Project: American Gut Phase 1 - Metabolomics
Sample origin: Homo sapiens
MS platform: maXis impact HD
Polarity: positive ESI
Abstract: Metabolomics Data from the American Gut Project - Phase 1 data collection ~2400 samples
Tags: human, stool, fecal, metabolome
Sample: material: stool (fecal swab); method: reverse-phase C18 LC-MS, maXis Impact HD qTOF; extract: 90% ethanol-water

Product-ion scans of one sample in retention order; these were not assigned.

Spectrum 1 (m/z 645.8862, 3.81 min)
89.059:739 133.085:416 166.090:129 177.113:330 188.104:165 254.142:224 265.170:165 298.172:126 634.894:212 635.393:138 637.374:282 637.877:194 638.373:126 643.261:309 643.407:258 643.916:481 644.008:236 645.888:999

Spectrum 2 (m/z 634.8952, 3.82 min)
80.055:107 87.046:101 89.060:948 133.086:999 146.095:102 177.114:423 178.114:109 188.103:130 199.122:147 210.111:127 221.141:152 232.128:175 265.169:150 276.148:112 298.167:149 631.292:111 633.337:598 634.896:385

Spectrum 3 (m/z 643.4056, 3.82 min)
89.059:999 124.081:112 133.087:788 155.100:155 166.086:112 177.115:353 188.107:129 210.118:273 232.131:280 508.794:101 634.893:248 635.404:140 635.887:146 637.386:310 637.870:347 638.881:142 641.006:205 643.410:754

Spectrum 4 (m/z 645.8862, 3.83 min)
89.061:442 133.086:821 166.087:132 177.111:375 221.135:128 276.153:191 298.168:112 634.883:175 635.896:112 637.370:218 637.877:267 638.373:164 643.265:328 643.401:238 643.909:308 644.006:198 644.323:155 645.886:999

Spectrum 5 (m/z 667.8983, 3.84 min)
89.060:383 133.087:733 144.082:313 177.113:466 193.050:632 221.143:115 237.075:332 281.102:109 651.322:227 656.905:348 657.412:342 659.389:340 659.901:117 660.404:134 665.432:505 665.912:144 666.306:103 667.899:999

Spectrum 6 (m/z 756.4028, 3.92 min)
89.061:179 113.058:122 149.023:182 181.023:97 193.050:999 237.079:487 253.196:117 261.133:88 317.701:91 322.024:94 370.402:88 400.456:111 443.250:125 569.266:102 676.236:97 713.356:108 745.105:91 756.406:589

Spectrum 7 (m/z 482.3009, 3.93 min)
80.055:283 87.045:180 89.059:962 90.064:150 111.076:128 124.083:189 133.087:999 144.079:201 166.091:164 177.113:782 188.103:235 199.125:146 210.117:310 232.127:148 243.157:153 265.166:146 272.829:135 438.253:132

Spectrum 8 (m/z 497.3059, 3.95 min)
80.053:111 87.046:134 89.059:970 102.068:481 117.091:142 124.082:342 133.086:999 144.079:270 155.099:252 166.091:157 168.105:103 173.076:124 177.111:695 188.103:339 210.117:196 221.138:445 232.136:111 283.179:116

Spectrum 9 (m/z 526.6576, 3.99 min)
89.058:560 102.067:108 124.082:161 133.087:999 134.091:144 144.077:266 146.096:125 155.100:202 166.089:172 177.111:445 188.103:162 197.085:347 199.123:255 210.123:103 221.138:185 232.128:213 254.143:142 265.165:167

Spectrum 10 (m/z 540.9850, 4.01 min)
87.045:223 89.060:706 102.067:188 124.078:146 131.070:149 133.085:651 144.078:350 148.004:179 166.088:422 177.113:999 188.103:313 190.116:166 199.126:282 215.128:429 221.140:468 243.152:173 254.144:208 538.283:219

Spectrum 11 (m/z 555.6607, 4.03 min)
87.045:127 89.060:999 131.071:170 133.084:833 146.093:127 155.098:341 166.094:201 168.116:216 177.112:879 188.104:393 211.778:122 215.130:260 221.139:516 309.194:133 469.258:168 500.204:236 541.319:144 550.320:120

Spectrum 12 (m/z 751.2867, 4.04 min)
179.117:70 238.102:128 250.104:339 251.108:102 292.152:264 294.155:70 303.156:98 318.166:130 380.199:70 422.216:168 423.308:70 440.222:999 441.232:200 442.235:79 466.195:134 521.259:100 732.301:70 751.291:865

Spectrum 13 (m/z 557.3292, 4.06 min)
89.060:999 102.069:170 103.040:202 131.070:107 133.085:734 148.006:125 155.100:175 166.093:225 177.113:452 188.102:320 199.123:155 210.119:130 221.123:182 287.160:172 549.976:115 552.994:120 554.246:172 555.251:287

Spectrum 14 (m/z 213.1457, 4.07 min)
123.075:57 123.118:84 137.949:62 144.002:50 158.053:144 195.123:55 213.148:999

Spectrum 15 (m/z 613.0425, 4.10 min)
87.045:107 89.060:999 102.067:134 124.083:132 133.085:608 155.101:150 166.094:205 177.109:401 199.127:130 204.088:109 210.124:117 221.152:100 276.161:268 277.172:94 463.756:94 476.199:90 608.692:96 613.041:109

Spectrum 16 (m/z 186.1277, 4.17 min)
75.024:105 79.022:222 83.085:153 84.958:59 107.055:64 127.096:133 135.945:117 145.104:436 145.133:69 153.958:48 161.099:48 161.949:64 163.114:999 164.105:69 179.954:59 181.127:296 181.950:71 186.127:173

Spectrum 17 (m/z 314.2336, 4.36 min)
85.008:56 85.028:407 86.031:100 107.066:94 149.020:75 153.127:106 203.112:106 253.142:213 255.156:122 272.998:69 277.176:60 291.087:56 295.154:100 295.230:97 296.032:94 306.940:94 312.219:388 314.235:999

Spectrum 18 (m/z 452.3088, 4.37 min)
85.064:128 110.073:91 133.082:91 133.102:91 156.079:189 183.117:84 207.051:122 250.946:111 254.207:98 306.004:108 331.170:189 365.238:98 371.081:88 401.150:145 404.291:108 406.312:246 412.498:88 452.310:999

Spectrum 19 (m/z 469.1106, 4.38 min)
80.055:176 102.068:125 146.094:100 163.146:84 183.065:87 199.134:119 256.148:95 305.213:76 316.843:79 372.274:92 385.126:76 393.184:122 406.022:95 412.280:95 430.292:198 452.992:84 457.148:92 469.113:999

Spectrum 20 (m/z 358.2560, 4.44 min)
81.070:157 83.075:87 95.085:134 137.134:172 155.145:128 160.055:87 163.078:99 185.029:93 185.078:105 197.118:87 225.017:67 232.123:76 241.157:79 269.096:108 272.018:134 321.224:108 356.249:125 358.261:999

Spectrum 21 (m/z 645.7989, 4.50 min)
80.054:145 87.045:172 89.060:946 102.068:371 117.090:142 124.081:536 133.085:999 144.077:121 146.095:378 155.104:177 177.112:591 187.094:122 199.125:344 221.141:378 234.149:137 243.154:128 270.841:160 644.010:170

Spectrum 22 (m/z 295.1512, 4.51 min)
82.977:92 130.998:80 133.065:53 135.117:192 154.131:95 185.058:77 215.087:53 225.059:103 235.129:192 236.125:89 270.932:95 277.205:65 293.217:112 295.154:999

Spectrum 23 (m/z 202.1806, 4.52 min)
85.101:18 117.003:19 132.969:13 135.970:13 156.179:15 157.173:12 174.189:140 177.019:16 179.992:22 184.173:102 185.171:24 202.181:999

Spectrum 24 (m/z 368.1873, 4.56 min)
98.063:132 122.105:98 145.099:92 151.042:112 160.109:98 167.026:103 183.105:112 185.137:135 195.090:92 196.995:103 247.160:149 262.158:98 307.151:149 308.173:336 324.027:100 335.011:109 363.209:115 368.185:999

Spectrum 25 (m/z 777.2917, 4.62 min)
80.056:91 89.059:125 133.084:235 159.069:85 180.013:96 188.104:93 252.172:96 254.078:85 266.142:102 281.110:112 527.152:168 596.708:88 657.146:85 701.061:96 719.327:102 736.375:91 773.343:123 777.292:999

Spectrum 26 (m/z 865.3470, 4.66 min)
133.084:181 136.896:105 193.048:214 265.096:165 282.167:112 335.064:122 362.240:135 377.168:119 385.115:145 464.125:105 474.154:132 667.203:125 771.421:139 789.433:109 790.412:112 862.215:109 862.383:211 865.348:999

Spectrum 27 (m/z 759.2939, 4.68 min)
79.054:58 85.028:53 131.081:51 135.092:72 200.123:58 207.061:53 271.121:56 317.222:58 345.094:65 368.081:72 401.968:51 426.926:53 454.005:61 489.180:72 550.676:53 628.261:67 710.402:53 759.294:999

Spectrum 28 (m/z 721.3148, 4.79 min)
133.085:142 250.104:404 251.109:125 292.148:462 293.157:171 362.156:150 422.216:169 423.228:144 440.223:826 441.226:399 466.203:266 559.261:999 560.260:279 561.272:129 602.276:214 628.259:260 629.261:131 721.309:491

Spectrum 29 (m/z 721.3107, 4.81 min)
133.099:135 146.095:127 199.128:184 251.106:125 276.114:153 279.104:148 292.150:130 381.162:117 422.218:439 440.226:999 441.226:366 466.195:267 517.202:119 559.263:750 560.259:293 628.257:278 629.250:278 630.260:249

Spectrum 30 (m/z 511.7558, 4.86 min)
121.109:52 123.118:58 170.999:50 173.138:52 194.997:70 261.033:87 279.037:234 293.018:76 335.028:146 425.092:117 481.096:164 491.247:118 491.743:150 500.248:999 500.756:481 501.260:84 501.774:54 502.248:55
